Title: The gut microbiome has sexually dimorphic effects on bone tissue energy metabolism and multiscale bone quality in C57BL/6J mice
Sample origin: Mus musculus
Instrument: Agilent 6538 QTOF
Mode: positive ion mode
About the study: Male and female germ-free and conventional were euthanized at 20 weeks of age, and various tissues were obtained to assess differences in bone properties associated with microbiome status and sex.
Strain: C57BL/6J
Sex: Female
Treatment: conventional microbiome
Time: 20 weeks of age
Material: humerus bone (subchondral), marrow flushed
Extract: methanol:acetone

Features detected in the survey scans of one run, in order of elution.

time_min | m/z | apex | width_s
19.25 | 1221.976 | 2.1e3 | 270
19.25 | 105.940 | 1.5e3 | 10
19.25 | 193.904 | 1.2e3 | 14
19.28 | 136.996 | 6.6e3 | 249
19.28 | 130.982 | 2.7e3 | 91
19.28 | 126.062 | 1.4e3 | 12
19.28 | 121.968 | 1.3e3 | 26
19.28 | 140.915 | 1.0e3 | 7
19.30 | 128.948 | 3.6e3 | 131
19.30 | 1521.952 | 1.4e3 | 154
19.30 | 130.962 | 1.4e3 | 22
19.30 | 381.291 | 1.2e3 | 7
19.32 | 115.956 | 9.2e3 | 191
19.32 | 114.955 | 4.9e3 | 113
19.32 | 138.961 | 1.8e3 | 23
19.32 | 123.027 | 1.7e3 | 67
19.32 | 106.062 | 1.1e3 | 7
19.35 | 141.957 | 9.4e3 | 48
19.35 | 112.987 | 1.8e3 | 91
19.35 | 156.957 | 1.5e3 | 15
19.35 | 149.905 | 1.2e3 | 15
19.37 | 257.242 | 4.9e3 | 147
19.37 | 270.912 | 1.8e3 | 29
19.37 | 142.945 | 1.6e3 | 26
19.37 | 305.239 | 1.4e3 | 16
19.37 | 269.129 | 1.2e3 | 10
19.39 | 191.938 | 2.0e3 | 94
19.41 | 141.953 | 9.8e3 | 10
19.41 | 120.968 | 9.4e3 | 49
19.41 | 142.974 | 2.9e3 | 69
19.44 | 143.995 | 1.9e3 | 12
19.44 | 243.936 | 1.2e3 | 12
19.46 | 140.981 | 1.8e3 | 23
19.48 | 217.103 | 4.5e3 | 49
19.48 | 193.923 | 3.0e3 | 29
19.48 | 153.000 | 1.8e3 | 7
19.48 | 162.903 | 1.4e3 | 10
19.50 | 133.924 | 3.8e3 | 144
19.50 | 132.899 | 3.4e3 | 60
19.50 | 152.901 | 3.3e3 | 158
19.50 | 285.276 | 2.9e3 | 109
19.50 | 158.959 | 2.3e3 | 14
19.50 | 132.936 | 1.8e3 | 33
19.50 | 215.119 | 1.8e3 | 25
19.50 | 130.155 | 1.4e3 | 10
19.53 | 425.210 | 1.3e3 | 29
19.53 | 178.903 | 1.1e3 | 8
19.55 | 111.943 | 2.3e3 | 29
19.55 | 208.906 | 1.6e3 | 12
19.55 | 120.903 | 1.3e3 | 19
19.55 | 109.099 | 1.2e3 | 18
19.57 | 138.097 | 2.0e3 | 34
19.60 | 134.940 | 3.3e3 | 123
19.62 | 126.961 | 2.6e3 | 11
19.62 | 110.067 | 1.4e3 | 29
19.64 | 116.992 | 3.1e3 | 132
19.64 | 126.124 | 1.6e3 | 68
19.66 | 100.928 | 7.6e3 | 183
19.66 | 142.958 | 1.7e3 | 26
19.66 | 245.095 | 1.6e3 | 19
19.66 | 114.088 | 1.2e3 | 11
19.69 | 125.091 | 2.0e3 | 20
19.71 | 138.101 | 1.9e3 | 15
19.71 | 135.001 | 1.5e3 | 16
19.71 | 294.896 | 1.4e3 | 11
19.75 | 158.972 | 3.6e3 | 12
19.75 | 1259.932 | 2.0e3 | 417
19.75 | 204.889 | 2.0e3 | 14
19.75 | 176.986 | 1.7e3 | 46
19.78 | 110.974 | 2.0e3 | 8
19.80 | 204.884 | 1.4e3 | 16
19.80 | 114.985 | 1.3e3 | 30
19.82 | 141.953 | 9.6e3 | 18
19.82 | 110.056 | 1.6e3 | 72
19.82 | 305.148 | 1.3e3 | 11
19.85 | 161.977 | 2.2e3 | 11
19.85 | 208.906 | 2.0e3 | 14
19.87 | 123.054 | 2.8e3 | 219
19.87 | 143.995 | 1.5e3 | 19
19.87 | 266.954 | 1.0e3 | 7
19.89 | 111.940 | 2.5e3 | 20
19.94 | 226.948 | 1.9e3 | 56
19.96 | 118.907 | 3.3e3 | 19
19.98 | 138.101 | 1.8e3 | 15
20.00 | 138.097 | 2.4e3 | 20
20.00 | 172.856 | 1.9e3 | 38
20.00 | 245.095 | 1.7e3 | 19
20.00 | 142.945 | 1.6e3 | 22
20.00 | 164.925 | 1.1e3 | 19
20.03 | 217.097 | 3.9e3 | 12
20.03 | 176.986 | 1.3e3 | 12
20.05 | 150.912 | 2.0e3 | 71
20.05 | 111.943 | 1.6e3 | 11
20.05 | 162.912 | 1.3e3 | 14
20.05 | 305.154 | 1.3e3 | 14
20.07 | 158.972 | 3.4e3 | 19
20.07 | 130.922 | 3.3e3 | 153
20.07 | 215.119 | 1.8e3 | 27
20.07 | 110.970 | 1.8e3 | 20
20.07 | 243.936 | 1.5e3 | 56
20.07 | 110.067 | 1.3e3 | 10
20.12 | 150.933 | 2.3e3 | 15
20.12 | 148.906 | 1.9e3 | 15
20.12 | 178.024 | 1.5e3 | 25
20.12 | 294.896 | 1.2e3 | 16
20.14 | 120.964 | 7.3e3 | 26
20.14 | 134.891 | 3.1e3 | 19
20.14 | 109.099 | 1.8e3 | 15
20.14 | 231.905 | 1.6e3 | 22
20.16 | 201.883 | 2.4e3 | 155
20.16 | 191.938 | 2.0e3 | 49
20.16 | 112.987 | 2.0e3 | 101
20.19 | 134.887 | 2.9e3 | 19
20.19 | 110.974 | 1.6e3 | 10
20.21 | 285.276 | 2.4e3 | 25
20.21 | 150.929 | 2.2e3 | 20
20.21 | 126.965 | 2.0e3 | 8
20.21 | 120.903 | 1.4e3 | 16
20.23 | 193.972 | 2.4e3 | 89
20.23 | 133.008 | 1.6e3 | 20
20.23 | 158.946 | 1.3e3 | 15
20.28 | 149.042 | 2.1e3 | 153
20.28 | 305.239 | 1.5e3 | 76
20.28 | 105.008 | 1.3e3 | 20
20.30 | 149.905 | 1.4e3 | 18
20.32 | 111.011 | 1.9e3 | 44
20.32 | 142.958 | 1.2e3 | 18
20.34 | 121.968 | 1.6e3 | 60
20.34 | 138.961 | 1.6e3 | 19
20.34 | 425.210 | 1.2e3 | 30
20.34 | 220.875 | 1.2e3 | 18
20.37 | 143.995 | 1.9e3 | 18
20.37 | 156.957 | 1.5e3 | 79
20.37 | 123.077 | 1.3e3 | 12
20.37 | 120.078 | 1.3e3 | 14
20.37 | 266.954 | 1.1e3 | 11
20.39 | 142.970 | 2.9e3 | 22
20.39 | 135.001 | 1.8e3 | 27
20.39 | 239.234 | 1.2e3 | 10
20.41 | 116.992 | 2.4e3 | 49
20.41 | 226.901 | 1.5e3 | 15
20.44 | 116.928 | 3.8e3 | 131
20.44 | 245.095 | 1.5e3 | 50
20.46 | 110.974 | 1.9e3 | 18
20.46 | 215.119 | 1.9e3 | 27
20.46 | 153.000 | 1.7e3 | 34
20.46 | 172.861 | 1.7e3 | 12
20.48 | 161.977 | 2.0e3 | 82
20.48 | 173.076 | 9.8e2 | 14
20.53 | 297.164 | 1.7e3 | 48
20.53 | 105.940 | 1.4e3 | 12
20.55 | 138.101 | 1.9e3 | 30
20.55 | 114.088 | 1.2e3 | 20
20.57 | 126.124 | 1.7e3 | 38
20.59 | 217.103 | 4.5e3 | 18
20.59 | 111.943 | 2.2e3 | 8
20.59 | 414.266 | 1.3e3 | 15
20.62 | 193.928 | 3.0e3 | 64
20.64 | 158.946 | 1.9e3 | 49
20.64 | 113.939 | 1.7e3 | 8
20.64 | 114.985 | 1.2e3 | 26
20.66 | 158.972 | 3.3e3 | 35
20.66 | 118.907 | 2.7e3 | 11
20.66 | 126.961 | 2.3e3 | 26
20.66 | 110.056 | 1.5e3 | 52
20.66 | 126.062 | 1.5e3 | 11
20.66 | 142.958 | 1.4e3 | 42
20.69 | 142.974 | 2.8e3 | 16
20.69 | 195.909 | 2.4e3 | 188
20.69 | 126.965 | 2.0e3 | 16
20.69 | 124.012 | 1.8e3 | 53
20.69 | 191.938 | 1.5e3 | 35
20.71 | 217.097 | 4.3e3 | 16
20.71 | 134.891 | 2.7e3 | 26
20.71 | 111.940 | 2.3e3 | 19
20.71 | 130.155 | 1.3e3 | 16
20.73 | 100.939 | 4.1e3 | 15
20.73 | 108.077 | 1.4e3 | 15
20.73 | 110.067 | 1.4e3 | 50
20.73 | 125.960 | 1.3e3 | 12
20.73 | 191.952 | 1.1e3 | 14
20.75 | 285.276 | 2.1e3 | 10
20.75 | 150.929 | 1.9e3 | 16
20.78 | 244.915 | 2.7e3 | 56
20.78 | 121.968 | 1.8e3 | 33
20.78 | 1543.936 | 1.3e3 | 37
20.80 | 113.935 | 1.3e3 | 15
20.80 | 231.905 | 1.1e3 | 14
20.82 | 153.000 | 1.5e3 | 20
20.84 | 126.961 | 2.2e3 | 5
20.84 | 226.901 | 1.4e3 | 10
20.87 | 114.951 | 4.1e3 | 11
20.87 | 110.974 | 2.0e3 | 15
20.87 | 164.925 | 1.6e3 | 16
20.87 | 143.995 | 1.4e3 | 16
20.87 | 149.905 | 1.3e3 | 7
20.87 | 294.896 | 1.0e3 | 12
20.87 | 132.099 | 1.0e3 | 10
20.89 | 164.992 | 2.9e3 | 12
20.89 | 148.906 | 1.9e3 | 60
